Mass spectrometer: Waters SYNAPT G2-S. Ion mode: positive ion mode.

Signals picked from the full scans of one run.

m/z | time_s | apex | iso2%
663.453 | 34 | 1.7e4 | -
287.092 | 34 | 6.4e3 | -
271.060 | 35 | 3.7e5 | -
273.075 | 35 | 1.2e4 | -
315.086 | 35 | 4.9e3 | -
209.154 | 35 | 3.4e3 | -
223.134 | 35 | 3.0e3 | -
283.060 | 35 | 2.7e3 | -
216.139 | 37 | 3.4e5 | -
202.122 | 37 | 9.7e4 | -
174.091 | 37 | 1.3e4 | -
145.088 | 37 | 1.3e4 | -
186.091 | 37 | 9.0e3 | -
188.107 | 37 | 7.8e3 | -
257.081 | 37 | 7.5e3 | -
204.138 | 37 | 5.1e3 | -
167.107 | 37 | 4.2e3 | -
139.039 | 37 | 3.8e3 | -
373.106 | 37 | 3.2e3 | -
157.088 | 37 | 2.9e3 | -
313.071 | 38 | 1.2e5 | -
285.076 | 38 | 6.5e4 | -
225.054 | 38 | 9.9e3 | -
255.065 | 39 | 5.7e5 | -
234.149 | 39 | 1.5e5 | -
323.059 | 39 | 3.0e4 | -
190.123 | 39 | 2.8e4 | -
123.044 | 39 | 2.1e4 | -
243.102 | 39 | 2.1e4 | -
175.148 | 39 | 1.5e4 | -
211.170 | 39 | 1.4e4 | -
193.159 | 39 | 1.2e4 | -
121.101 | 39 | 1.1e4 | -
133.065 | 39 | 7.6e3 | -
107.049 | 39 | 7.0e3 | -
251.162 | 39 | 4.8e3 | -
335.022 | 39 | 4.8e3 | -
119.086 | 39 | 4.6e3 | -
192.138 | 39 | 4.5e3 | -
199.076 | 39 | 4.4e3 | -
